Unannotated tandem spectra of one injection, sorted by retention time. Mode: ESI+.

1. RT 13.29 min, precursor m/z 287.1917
<peaks>
[159.116, 100]
[133.100, 53]
[107.086, 39]
[95.085, 35]
[119.086, 24]
[81.069, 23]
[185.130, 23]
[93.070, 23]
[105.069, 20]
[213.164, 19]
[91.055, 17]
[147.118, 15]
[173.133, 15]
[143.088, 15]
[145.106, 15]
[171.115, 13]
[160.120, 13]
[131.084, 12]
[157.104, 11]
[79.054, 10]
[121.101, 8]
[134.110, 8]
</peaks>

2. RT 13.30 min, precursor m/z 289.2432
<peaks>
[133.101, 100]
[95.086, 49]
[159.117, 38]
[81.070, 32]
[107.086, 32]
[105.069, 31]
[119.085, 22]
[91.055, 22]
[145.101, 21]
[93.070, 21]
[109.099, 19]
[147.119, 19]
[160.118, 18]
[173.135, 17]
[135.116, 16]
[67.053, 14]
[187.150, 14]
[161.132, 12]
[131.085, 12]
[134.106, 12]
[213.164, 11]
[121.104, 10]
</peaks>

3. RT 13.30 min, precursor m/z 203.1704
<peaks>
[105.070, 100]
[95.087, 51]
[91.053, 48]
[119.086, 46]
[81.070, 36]
[121.102, 31]
[133.102, 29]
[67.054, 23]
[107.087, 20]
[109.101, 20]
[147.119, 19]
[93.070, 16]
[131.080, 15]
[79.054, 15]
[145.103, 12]
[148.122, 11]
[120.084, 10]
[117.068, 10]
[96.090, 10]
[65.038, 8]
[108.094, 8]
[94.118, 7]
</peaks>

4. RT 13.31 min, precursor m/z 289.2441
<peaks>
[133.101, 100]
[95.085, 47]
[105.071, 29]
[81.070, 26]
[159.117, 26]
[135.116, 25]
[107.086, 22]
[109.102, 20]
[147.116, 20]
[93.069, 20]
[173.134, 19]
[119.087, 19]
[91.054, 15]
[121.101, 14]
[145.100, 13]
[161.131, 13]
[67.054, 12]
[175.146, 12]
[83.084, 10]
[163.147, 9]
[85.064, 9]
[79.052, 8]
</peaks>

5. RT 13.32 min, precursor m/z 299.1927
<peaks>
[133.102, 100]
[165.092, 34]
[159.117, 20]
[145.101, 18]
[135.116, 18]
[131.086, 16]
[95.085, 16]
[91.054, 14]
[107.085, 13]
[161.131, 12]
[105.070, 11]
[134.106, 11]
[93.069, 11]
[171.116, 11]
[147.114, 9]
[143.087, 9]
[199.146, 8]
[79.053, 8]
[185.133, 8]
[119.085, 7]
[121.102, 7]
[81.071, 7]
</peaks>

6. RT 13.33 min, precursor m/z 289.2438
<peaks>
[133.101, 100]
[95.086, 50]
[81.069, 34]
[105.070, 29]
[135.116, 23]
[173.134, 21]
[107.085, 20]
[159.117, 19]
[109.100, 19]
[119.085, 18]
[147.116, 16]
[93.071, 15]
[134.108, 13]
[91.054, 13]
[121.101, 12]
[161.133, 11]
[145.101, 11]
[189.166, 10]
[175.147, 8]
[131.085, 8]
[187.152, 8]
[201.164, 7]
</peaks>

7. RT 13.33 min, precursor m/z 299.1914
<peaks>
[133.102, 100]
[165.092, 34]
[135.118, 27]
[131.087, 23]
[161.134, 22]
[105.071, 19]
[145.103, 17]
[93.070, 16]
[95.088, 15]
[171.117, 15]
[91.055, 14]
[107.085, 14]
[81.070, 14]
[183.117, 13]
[143.086, 13]
[185.135, 11]
[119.086, 11]
[173.130, 10]
[157.102, 10]
[159.115, 9]
[147.117, 9]
[199.145, 8]
</peaks>

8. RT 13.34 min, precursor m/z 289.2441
<peaks>
[133.101, 100]
[95.085, 56]
[81.070, 45]
[105.070, 40]
[173.134, 26]
[147.116, 24]
[107.086, 23]
[109.101, 22]
[93.070, 21]
[135.115, 19]
[119.084, 18]
[159.116, 17]
[91.054, 15]
[121.100, 15]
[67.053, 13]
[145.101, 12]
[134.106, 11]
[131.084, 11]
[189.163, 11]
[161.131, 10]
[79.056, 8]
[149.134, 8]
</peaks>

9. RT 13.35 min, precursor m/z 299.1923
<peaks>
[133.101, 100]
[165.090, 46]
[135.117, 30]
[161.133, 25]
[105.070, 22]
[131.084, 20]
[107.085, 18]
[93.069, 15]
[145.101, 15]
[171.115, 14]
[81.069, 14]
[199.147, 14]
[91.054, 13]
[159.118, 13]
[95.086, 12]
[147.117, 11]
[197.129, 11]
[185.128, 10]
[143.087, 10]
[173.133, 10]
[119.087, 9]
[134.105, 9]
</peaks>

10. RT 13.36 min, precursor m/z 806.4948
<peaks>
[412.269, 100]
[317.210, 70]
[377.232, 39]
[413.273, 32]
[318.219, 21]
[299.200, 12]
[378.234, 9]
[319.220, 4]
[414.270, 4]
[301.222, 3]
[299.259, 3]
[187.152, 3]
[300.200, 2]
[289.246, 2]
[394.260, 2]
</peaks>

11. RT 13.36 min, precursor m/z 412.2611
<peaks>
[299.201, 100]
[187.148, 89]
[317.212, 65]
[133.100, 31]
[300.205, 26]
[203.182, 14]
[188.148, 14]
[318.212, 14]
[115.040, 14]
[281.190, 13]
[135.118, 9]
[263.182, 7]
[93.069, 7]
[95.085, 7]
[243.135, 6]
[147.119, 6]
[131.087, 6]
[105.071, 5]
[253.196, 5]
[145.095, 5]
[183.120, 5]
[225.162, 5]
</peaks>

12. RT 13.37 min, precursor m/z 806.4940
<peaks>
[412.271, 100]
[317.211, 69]
[377.235, 35]
[413.271, 24]
[318.212, 20]
[299.200, 10]
[378.237, 8]
[414.268, 4]
[319.220, 4]
[187.148, 4]
[379.249, 2]
[359.225, 2]
</peaks>

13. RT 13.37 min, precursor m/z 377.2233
<peaks>
[299.199, 100]
[133.101, 87]
[187.149, 51]
[317.210, 36]
[173.132, 33]
[281.189, 23]
[300.204, 18]
[107.086, 17]
[188.150, 17]
[145.101, 16]
[115.038, 15]
[135.114, 13]
[225.165, 12]
[131.087, 11]
[134.106, 10]
[253.193, 10]
[159.113, 9]
[95.085, 9]
[105.069, 8]
[129.054, 8]
[243.180, 8]
[91.055, 7]
</peaks>

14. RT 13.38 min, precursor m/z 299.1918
<peaks>
[133.101, 100]
[165.092, 48]
[105.069, 33]
[145.102, 21]
[161.134, 17]
[135.117, 17]
[131.085, 16]
[93.069, 15]
[119.084, 13]
[107.086, 12]
[91.053, 12]
[159.119, 11]
[171.116, 11]
[197.132, 10]
[143.083, 10]
[157.102, 10]
[225.165, 10]
[199.149, 10]
[185.137, 9]
[95.085, 9]
[134.103, 9]
[81.070, 8]
</peaks>

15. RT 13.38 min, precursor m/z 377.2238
<peaks>
[299.201, 100]
[133.102, 94]
[187.147, 60]
[317.211, 53]
[173.133, 48]
[300.206, 31]
[281.190, 25]
[115.040, 24]
[225.164, 21]
[147.116, 17]
[95.085, 15]
[135.117, 15]
[134.105, 14]
[101.060, 14]
[145.100, 14]
[203.183, 14]
[131.084, 14]
[263.177, 13]
[188.156, 12]
[174.134, 12]
[105.070, 11]
[183.109, 11]
</peaks>

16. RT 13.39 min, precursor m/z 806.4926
<peaks>
[412.269, 100]
[317.210, 78]
[377.231, 38]
[413.272, 21]
[318.213, 13]
[378.235, 8]
[299.200, 7]
[319.224, 3]
[414.281, 3]
[317.340, 3]
[394.236, 2]
</peaks>

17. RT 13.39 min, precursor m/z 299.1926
<peaks>
[133.101, 100]
[165.090, 53]
[135.115, 27]
[145.101, 20]
[161.132, 17]
[119.085, 17]
[131.085, 16]
[159.119, 16]
[93.068, 15]
[107.085, 12]
[91.053, 11]
[147.117, 10]
[105.071, 9]
[81.069, 9]
[121.103, 9]
[134.107, 9]
[109.103, 9]
[271.203, 9]
[197.128, 9]
[79.055, 8]
[281.184, 8]
[169.097, 7]
</peaks>

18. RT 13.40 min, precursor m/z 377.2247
<peaks>
[133.102, 100]
[299.199, 90]
[173.133, 48]
[187.147, 48]
[317.211, 38]
[281.188, 20]
[131.083, 19]
[145.101, 18]
[300.204, 16]
[205.117, 16]
[105.070, 15]
[135.118, 13]
[95.083, 13]
[318.208, 13]
[107.086, 13]
[93.068, 12]
[87.045, 11]
[253.196, 11]
[203.176, 11]
[359.214, 11]
[225.165, 10]
[134.106, 10]
</peaks>

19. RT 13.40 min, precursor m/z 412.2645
<peaks>
[299.201, 100]
[187.149, 57]
[317.209, 45]
[133.101, 24]
[300.208, 23]
[203.179, 15]
[318.216, 12]
[188.151, 12]
[115.039, 11]
[271.201, 7]
[281.194, 7]
[135.118, 7]
[109.100, 5]
[95.083, 5]
[183.119, 5]
[107.088, 4]
[263.173, 4]
[131.088, 4]
[205.117, 4]
[173.131, 4]
[145.097, 4]
[253.201, 4]
</peaks>

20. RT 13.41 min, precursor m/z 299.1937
<peaks>
[133.102, 100]
[165.092, 36]
[135.116, 21]
[143.086, 14]
[131.085, 14]
[105.069, 13]
[81.070, 12]
[159.116, 12]
[161.134, 11]
[145.102, 11]
[107.086, 11]
[93.072, 10]
[199.145, 9]
[157.099, 9]
[79.054, 8]
[119.084, 8]
[91.056, 8]
[95.084, 8]
[183.122, 7]
[187.143, 7]
[109.100, 7]
[213.157, 6]
</peaks>

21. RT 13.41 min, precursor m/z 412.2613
<peaks>
[299.200, 100]
[187.149, 70]
[317.211, 67]
[133.101, 33]
[300.206, 24]
[203.181, 16]
[318.217, 16]
[115.038, 13]
[188.152, 11]
[281.189, 10]
[135.114, 9]
[173.132, 9]
[225.161, 6]
[105.071, 6]
[87.043, 6]
[167.104, 6]
[271.198, 6]
[81.071, 5]
[95.086, 5]
[147.114, 5]
[205.119, 5]
[145.113, 5]
</peaks>

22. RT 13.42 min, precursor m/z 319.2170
<peaks>
[133.101, 100]
[187.149, 43]
[145.101, 32]
[159.117, 32]
[95.085, 28]
[105.070, 27]
[81.070, 24]
[301.212, 24]
[109.100, 20]
[199.148, 19]
[131.086, 19]
[173.131, 17]
[107.085, 17]
[93.070, 17]
[135.118, 17]
[147.117, 16]
[303.228, 16]
[119.085, 14]
[185.132, 14]
[201.162, 13]
[299.199, 13]
[157.100, 13]
</peaks>

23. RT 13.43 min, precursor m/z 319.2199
<peaks>
[133.102, 100]
[145.100, 40]
[187.149, 38]
[105.069, 33]
[95.085, 33]
[159.115, 32]
[185.133, 26]
[107.086, 25]
[303.227, 22]
[161.133, 22]
[301.224, 22]
[81.071, 22]
[135.118, 21]
[199.150, 20]
[131.087, 19]
[93.071, 18]
[119.086, 17]
[173.132, 16]
[109.097, 14]
[146.106, 14]
[123.121, 12]
[134.107, 12]
</peaks>

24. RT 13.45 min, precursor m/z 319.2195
<peaks>
[133.101, 100]
[95.085, 36]
[187.148, 35]
[301.213, 34]
[135.117, 34]
[145.099, 33]
[105.071, 29]
[107.084, 27]
[81.070, 25]
[131.084, 25]
[199.148, 23]
[147.116, 21]
[93.069, 21]
[303.229, 21]
[173.131, 20]
[159.120, 19]
[161.129, 19]
[119.086, 18]
[91.055, 18]
[171.116, 16]
[185.134, 16]
[188.153, 16]
</peaks>

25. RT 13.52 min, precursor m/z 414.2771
<peaks>
[301.216, 100]
[319.231, 41]
[273.223, 37]
[115.078, 29]
[302.218, 23]
[143.073, 20]
[283.203, 20]
[333.237, 15]
[289.216, 13]
[199.147, 13]
[290.207, 11]
[320.235, 10]
[119.088, 9]
[255.213, 9]
[265.197, 9]
[145.095, 9]
[131.084, 9]
[303.220, 9]
[96.067, 8]
[177.160, 7]
[187.143, 7]
[284.223, 7]
</peaks>

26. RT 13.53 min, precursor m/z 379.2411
<peaks>
[301.214, 100]
[273.222, 86]
[283.207, 51]
[255.209, 50]
[115.075, 40]
[203.141, 40]
[133.100, 32]
[135.115, 25]
[274.220, 24]
[265.196, 23]
[149.094, 23]
[302.226, 21]
[187.149, 20]
[97.064, 19]
[205.156, 18]
[69.068, 16]
[161.099, 15]
[161.129, 15]
[217.158, 14]
[107.085, 14]
[243.178, 14]
[299.196, 14]
</peaks>

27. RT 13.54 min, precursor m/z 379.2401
<peaks>
[301.217, 100]
[273.223, 79]
[283.204, 52]
[255.213, 43]
[203.145, 35]
[274.223, 27]
[265.193, 23]
[133.103, 20]
[217.157, 19]
[302.223, 19]
[284.211, 18]
[145.100, 17]
[185.135, 17]
[205.156, 16]
[81.068, 16]
[199.147, 16]
[131.086, 16]
[119.084, 15]
[161.130, 15]
[149.096, 13]
[95.083, 13]
[105.069, 12]
</peaks>

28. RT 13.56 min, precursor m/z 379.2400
<peaks>
[301.216, 100]
[273.221, 71]
[283.206, 46]
[255.212, 41]
[203.142, 39]
[265.188, 22]
[302.218, 21]
[133.101, 18]
[274.226, 16]
[119.085, 15]
[185.131, 13]
[149.095, 12]
[284.211, 12]
[217.160, 12]
[205.158, 11]
[131.085, 11]
[159.116, 10]
[107.085, 10]
[161.131, 9]
[95.086, 9]
[147.113, 9]
[189.124, 9]
</peaks>

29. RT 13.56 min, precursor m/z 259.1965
<peaks>
[85.064, 100]
[133.101, 35]
[105.069, 32]
[107.084, 32]
[131.086, 27]
[157.100, 27]
[147.118, 25]
[171.119, 20]
[173.131, 20]
[93.071, 18]
[79.052, 17]
[91.053, 16]
[119.085, 15]
[213.164, 14]
[143.086, 12]
[109.104, 12]
[159.119, 12]
[201.166, 11]
[95.081, 10]
[81.070, 10]
[145.104, 8]
[172.122, 6]
</peaks>

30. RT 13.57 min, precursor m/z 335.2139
<peaks>
[289.215, 100]
[243.174, 76]
[215.178, 41]
[159.118, 40]
[290.218, 25]
[173.131, 21]
[244.176, 18]
[133.103, 18]
[135.115, 14]
[147.120, 14]
[271.204, 13]
[115.075, 12]
[244.210, 10]
[95.084, 10]
[105.070, 9]
[69.068, 9]
[272.201, 8]
[161.139, 8]
[185.135, 7]
[177.129, 7]
[187.152, 7]
[216.185, 7]
</peaks>

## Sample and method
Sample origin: Eremophila simulans
Mass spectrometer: micrOTOF-Q II
Sample: setting: eremean; phylogenetic clade: h12; material: leaf extract
Project: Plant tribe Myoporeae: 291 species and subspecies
